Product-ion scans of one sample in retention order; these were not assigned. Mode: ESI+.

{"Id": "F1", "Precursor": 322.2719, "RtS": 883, "mz": [118.074,135.993,151.065,153.109,162.120,167.092,170.182,172.120,180.081,193.121,194.072,198.071,205.239,207.121,209.958,224.192,249.155,252.173,262.151,263.264,263.996,265.035,269.155,277.212,279.272,282.207,287.259,294.342,304.172,305.213,306.298], "intensity": [48,33,43,42,42,44,57,43,47,94,45,91,47,34,53,172,42,39,48,47,79,41,100,54,34,35,155,31,845,1000,47]}

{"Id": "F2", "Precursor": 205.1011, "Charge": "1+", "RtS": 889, "mz": [67.052,69.082,80.954,107.121,109.042,115.925,121.028,121.863,131.079,132.168,134.947,145.000,147.028,149.099,163.128,163.986,176.034,177.134,187.072,188.158,188.998,200.165,202.097,203.139,205.098], "intensity": [43,118,63,57,713,199,287,56,159,159,690,145,266,728,849,491,41,641,1000,101,226,296,549,879,560]}

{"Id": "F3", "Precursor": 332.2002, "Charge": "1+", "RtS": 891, "mz": [105.116,135.133,149.120,155.052,168.976,171.153,189.074,193.247,203.201,209.036,210.151,215.156,221.218,231.260,247.005,247.913,252.939,255.192,256.055,259.228,260.185,269.273,272.254,273.030,274.965,287.210,289.239,290.163,291.186,296.213,297.208,304.268,305.106,314.259,315.258,316.005], "intensity": [59,105,83,75,104,40,209,39,48,61,74,98,69,53,209,91,51,131,104,115,40,52,242,39,92,116,54,129,62,286,86,130,37,393,1000,70]}

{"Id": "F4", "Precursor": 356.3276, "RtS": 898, "mz": [227.103,271.158,320.256,321.273,338.323,339.200], "intensity": [75,68,1000,60,79,110]}

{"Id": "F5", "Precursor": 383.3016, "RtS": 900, "mz": [148.088,148.973,181.209,182.924,187.109,195.252,211.112,227.143,241.216,245.120,247.213,248.207,249.229,251.189,257.256,261.176,267.168,294.355,295.152,305.081,307.119,309.266,311.252,313.246,320.201,323.331,324.105,325.302,327.109,337.210,338.276,341.169,342.196,353.190,365.227,366.185], "intensity": [48,79,67,85,41,81,52,98,119,59,191,49,68,66,75,157,111,70,42,58,51,276,85,131,138,505,152,123,92,107,63,59,48,138,1000,230]}

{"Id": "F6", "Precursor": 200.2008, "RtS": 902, "mz": [102.091,200.201], "intensity": [10,1000]}

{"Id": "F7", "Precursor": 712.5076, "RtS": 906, "mz": [319.109,375.172,431.234], "intensity": [128,1000,230]}

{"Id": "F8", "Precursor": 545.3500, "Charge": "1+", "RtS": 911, "mz": [184.015,184.989,266.301,341.188,356.387,405.001,410.216,460.047,461.025,471.403,485.686,499.472,501.228,510.483,517.290,526.729,527.446,528.601], "intensity": [779,239,50,30,36,36,37,54,31,34,42,32,76,30,37,94,1000,153]}

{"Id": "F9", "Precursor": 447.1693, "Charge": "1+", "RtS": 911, "mz": [161.036,175.016,179.047,241.062,259.013,335.044,391.107,447.169], "intensity": [1000,31,246,60,90,634,724,156]}

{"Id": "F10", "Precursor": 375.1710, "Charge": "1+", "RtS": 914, "mz": [263.047,319.109,375.172], "intensity": [448,1000,586]}

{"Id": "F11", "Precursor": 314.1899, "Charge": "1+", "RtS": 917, "mz": [104.978,105.998,117.104,133.087,165.207,172.096,182.106,187.131,194.131,198.105,205.931,207.064,208.092,210.139,214.932,218.899,226.263,229.008,231.101,235.044,236.161,253.938,269.188,270.265,278.218,279.227,285.197,286.253,287.136,296.330,297.202,306.168], "intensity": [81,102,63,38,101,44,47,37,57,33,31,84,44,36,57,71,86,74,31,37,31,42,43,140,35,160,72,43,46,1000,889,94]}

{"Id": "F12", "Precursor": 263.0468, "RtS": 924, "mz": [81.054,109.047,121.090,123.030,135.051,141.139,149.114,151.132,161.078,163.209,165.207,175.200,179.141,189.154,203.202,217.088,245.254], "intensity": [42,57,76,61,61,35,84,52,34,99,62,51,48,44,40,32,1000]}

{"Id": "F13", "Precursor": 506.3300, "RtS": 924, "mz": [128.953,155.011,320.117,321.116,375.172,376.175,377.178,389.229,432.239,433.241,489.305], "intensity": [62,51,64,65,132,649,1000,30,183,489,120]}

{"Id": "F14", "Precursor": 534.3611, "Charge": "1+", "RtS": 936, "mz": [320.113,321.117,375.172,376.176,377.178,432.238,433.241,488.305,489.304,534.365], "intensity": [54,43,193,840,1000,409,846,36,284,50]}

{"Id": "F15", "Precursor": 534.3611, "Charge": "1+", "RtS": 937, "mz": [432.337,433.295,488.449,489.371], "intensity": [86,184,202,1000]}

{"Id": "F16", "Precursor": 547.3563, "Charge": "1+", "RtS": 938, "mz": [90.035,90.901,105.086,112.058,120.966,133.086,134.090,165.091,166.094,184.074,185.077,186.078,191.038,207.998,247.205,248.208,286.787,291.231,292.236,340.295,342.674,375.172,378.714,431.235,456.784], "intensity": [116,96,96,100,120,547,200,179,140,376,216,194,113,479,196,178,109,170,315,278,129,1000,133,782,116]}

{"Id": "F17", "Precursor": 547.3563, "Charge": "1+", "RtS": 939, "mz": [486.704,487.321,488.326,505.406,529.437,530.381], "intensity": [78,1000,77,31,80,313]}

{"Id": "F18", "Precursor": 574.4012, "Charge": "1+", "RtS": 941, "mz": [133.984,291.307,292.346,295.339,301.687,323.254,331.283,335.001,351.294,363.338,368.247,378.433,389.350,409.252,431.486,434.183,444.512,447.401,448.390,459.409,486.519,487.386,488.287,489.377,500.658,516.429,517.478,528.854,529.566,530.760,539.542,555.778,556.475,557.462,565.328,566.034], "intensity": [36,71,43,41,47,37,42,55,53,82,44,43,1000,41,81,49,39,42,113,49,77,645,99,53,36,44,67,50,393,53,70,79,261,38,82,72]}

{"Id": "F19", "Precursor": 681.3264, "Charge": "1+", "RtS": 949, "mz": [194.972,384.170,493.475,663.461,664.520], "intensity": [1000,42,40,67,152]}

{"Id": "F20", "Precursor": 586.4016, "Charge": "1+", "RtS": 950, "mz": [152.038,217.007,227.181,243.255,299.925,307.150,336.407,358.401,374.971,383.305,394.344,414.283,444.446,449.343,469.351,478.945,487.334,488.116,501.452,507.232,512.312,523.445,525.101,526.410,530.232,531.394,541.640,542.924,544.321,545.264,547.294,551.553,568.548,569.546,570.294,578.414], "intensity": [35,48,64,36,38,36,37,59,38,88,33,40,61,40,53,78,255,73,35,67,137,57,115,128,37,37,110,59,68,78,121,229,510,1000,39,80]}

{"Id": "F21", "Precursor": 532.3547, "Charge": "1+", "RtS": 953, "mz": [195.003,339.290,375.172,376.175,431.234,432.238,487.297,488.301], "intensity": [212,88,501,1000,273,993,33,388]}

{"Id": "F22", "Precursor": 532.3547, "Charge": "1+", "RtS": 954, "mz": [194.942,431.281,432.275,487.403,488.356], "intensity": [34,59,191,129,1000]}

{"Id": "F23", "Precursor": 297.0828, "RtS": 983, "mz": [219.132,225.187,279.254,280.263,281.099], "intensity": [257,52,362,171,1000]}

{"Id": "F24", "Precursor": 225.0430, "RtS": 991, "mz": [69.079,81.102,95.087,105.047,123.120,137.036,149.062,151.155,161.041,165.145,168.114,169.054,179.192,184.104,189.130,193.063,197.187,202.025,207.156,208.225,208.995,210.989,214.078], "intensity": [54,63,78,36,88,114,37,83,32,101,59,49,128,31,30,58,91,45,1000,185,749,143,86]}

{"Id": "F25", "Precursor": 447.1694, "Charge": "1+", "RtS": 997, "mz": [99.096,141.066,159.018,176.994,215.093,222.993,258.964,271.208,279.137,289.099,307.191,335.125,391.092,392.121,429.409,431.081], "intensity": [53,142,42,42,92,127,173,218,188,176,90,878,1000,37,105,184]}

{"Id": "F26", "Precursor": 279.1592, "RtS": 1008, "mz": [109.102,121.134,123.061,128.074,133.026,137.111,148.973,151.160,153.110,161.121,163.199,165.210,167.102,191.130,195.015,205.046,207.204,209.260,219.101,221.234,223.157,233.259,235.290,237.212,243.269,245.265,261.217,262.171,263.322,279.157], "intensity": [65,50,47,35,55,111,271,45,49,45,48,71,100,53,63,796,44,37,58,77,200,48,37,34,171,431,893,367,1000,555]}

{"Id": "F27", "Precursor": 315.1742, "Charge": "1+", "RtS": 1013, "mz": [116.965,120.972,193.049,195.059,297.141], "intensity": [1000,31,149,42,105]}

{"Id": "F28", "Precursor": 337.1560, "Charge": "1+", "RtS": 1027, "mz": [141.112,149.122,155.111,163.195,179.116,187.030,189.094,205.180,207.046,215.202,221.187,250.976,253.272,277.208,278.097,279.299,291.317,292.260,294.001,301.286,319.338,320.212], "intensity": [50,54,40,58,32,32,44,31,132,30,67,46,70,122,52,145,36,85,46,51,1000,45]}

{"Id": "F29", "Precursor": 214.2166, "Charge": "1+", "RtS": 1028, "mz": [89.111,95.088,99.038,100.051,112.027,114.117,122.113,123.098,131.005,141.121,152.083,155.161,157.141,158.040,159.178,169.188,172.003,178.139,179.205,187.176,196.201,197.225], "intensity": [145,36,329,75,77,695,89,104,114,218,81,52,203,772,169,157,177,146,524,42,827,1000]}

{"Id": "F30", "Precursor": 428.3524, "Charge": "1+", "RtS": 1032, "mz": [165.179,172.135,184.996,186.216,205.192,208.955,228.111,269.157,270.255,287.009,288.241,299.077,309.238,315.265,316.351,318.905,341.108,344.190,350.265,352.183,353.378,355.244,356.769,358.916,365.448,369.112,371.040,372.404,383.431,384.378,393.428,402.067,410.469,411.328,412.670], "intensity": [39,31,32,38,31,82,52,202,251,79,55,328,73,52,77,1000,909,56,34,35,35,150,44,177,113,100,64,42,103,59,69,51,493,369,32]}

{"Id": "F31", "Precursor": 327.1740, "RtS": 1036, "mz": [99.053,132.978,135.044,175.004,177.165,181.079,205.167,207.136,223.132,231.148,249.226,251.020,253.198,255.267,265.192,267.185,269.049,281.211,292.266,299.331,309.217], "intensity": [39,47,38,96,34,48,44,339,43,35,77,1000,103,32,32,161,38,39,77,85,409]}

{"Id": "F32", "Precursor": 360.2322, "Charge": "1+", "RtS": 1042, "mz": [115.011,123.090,178.121,185.028,204.230,213.240,227.211,230.147,231.146,235.210,254.990,257.218,258.214,262.195,274.978,279.217,283.064,285.181,286.198,297.892,301.040,302.098,303.274,314.344,315.178,316.155,317.187,318.273,324.361,325.208,331.388,341.218,342.323,343.316,346.206,358.274], "intensity": [122,436,268,172,411,245,262,96,126,193,216,335,317,104,865,109,221,132,151,376,902,381,196,210,195,141,423,507,217,514,107,308,1000,974,194,266]}

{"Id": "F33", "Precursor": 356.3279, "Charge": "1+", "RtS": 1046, "mz": [98.113,140.020,142.124,173.086,176.197,208.115,214.038,230.174,241.118,247.171,250.283,251.176,258.233,267.270,268.188,269.173,270.908,272.056,275.127,281.200,286.059,287.107,296.232,297.224,298.336,301.083,310.209,314.301,315.261,316.321,318.383,320.355,324.294,325.394,329.312,339.292], "intensity": [122,78,135,151,166,113,197,134,73,92,119,180,116,204,241,80,193,348,101,362,70,114,537,64,99,216,142,295,135,189,70,565,71,71,133,1000]}

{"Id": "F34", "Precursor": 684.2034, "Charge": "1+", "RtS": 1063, "mz": [128.953,147.066,149.045,191.770,207.031,221.026,221.084,225.044,229.764,239.098,281.051,285.009,299.062,341.018,355.071,359.029,385.278,400.985,429.088,473.421,475.002,606.495], "intensity": [68,73,276,52,69,49,500,202,47,106,130,203,95,1000,655,660,51,120,444,48,64,54]}

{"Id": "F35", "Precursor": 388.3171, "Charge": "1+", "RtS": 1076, "mz": [125.009,136.074,136.876,159.920,168.926,222.009,237.218,257.078,260.203,262.053,265.196,269.323,270.886,272.114,275.234,280.323,289.804,303.076,315.779,325.264,328.058,332.257,333.143,342.354,343.236,350.413,360.300,370.275,371.293], "intensity": [56,38,34,30,43,44,34,108,31,31,50,131,37,35,80,39,90,79,42,50,141,112,57,35,336,34,39,346,1000]}

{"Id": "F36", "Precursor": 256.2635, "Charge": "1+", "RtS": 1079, "mz": [96.126,96.943,100.061,111.143,118.091,139.099,143.024,151.188,153.194,159.129,173.096,178.199,191.916,196.204,200.155,214.245,216.031,220.215,221.132,222.198,224.209,228.278,238.189,239.248,240.077], "intensity": [64,59,136,41,62,67,84,70,62,53,102,42,70,306,79,114,77,227,303,39,58,40,1000,825,125]}

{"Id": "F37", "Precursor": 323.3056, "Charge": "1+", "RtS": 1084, "mz": [109.085,123.141,137.128,139.134,153.198,163.093,165.126,167.080,169.130,177.181,179.165,184.163,191.185,195.195,207.236,212.134,221.234,227.231,241.173,259.279,263.142,267.293,268.241,278.223,279.062,280.236,281.309,288.313,291.279,296.238,305.270,306.241,307.280], "intensity": [64,98,48,53,54,42,50,30,38,52,64,32,61,43,53,196,66,32,39,30,49,77,411,1000,32,44,45,31,51,41,934,233,611]}

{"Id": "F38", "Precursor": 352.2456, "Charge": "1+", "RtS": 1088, "mz": [109.074,121.029,123.077,136.102,137.063,149.126,164.028,165.095,166.156,183.000,189.133,191.133,192.067,193.098,194.134,207.012,210.106,211.253,215.132,227.058,237.125,255.141,264.984,266.910,268.100,290.167,292.132,294.231,306.224,316.073,317.234,325.260,334.236,335.360,336.333,350.255], "intensity": [76,41,54,37,43,41,43,190,80,54,47,90,44,435,586,59,219,68,43,248,53,61,74,40,60,62,563,83,291,251,67,89,1000,739,37,344]}

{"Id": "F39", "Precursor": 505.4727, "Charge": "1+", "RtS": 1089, "mz": [128.953,206.209,206.976,262.145,289.716,310.902,364.294,396.301,396.336,489.903], "intensity": [135,77,113,70,66,65,1000,56,55,90]}

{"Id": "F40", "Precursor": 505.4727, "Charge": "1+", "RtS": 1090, "mz": [228.163,243.118,261.212,278.172,357.246,363.305,364.254,420.055,424.264,445.371,446.315,447.168,448.357,449.443,461.331,462.449,469.433,470.430,478.362,487.367,488.310], "intensity": [36,86,91,816,39,198,1000,30,39,42,36,96,36,37,30,42,50,36,30,290,405]}

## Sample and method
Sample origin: Homo sapiens
Acquired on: LTQ Orbitrap Velos
Preparation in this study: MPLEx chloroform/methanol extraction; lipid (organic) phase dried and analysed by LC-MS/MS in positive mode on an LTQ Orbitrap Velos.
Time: 3 hours
Method: lipidomics, positive mode
Material: Calu-3 2B4 cells
Treatment: MERS-CoV delta4b mutant infection
Project: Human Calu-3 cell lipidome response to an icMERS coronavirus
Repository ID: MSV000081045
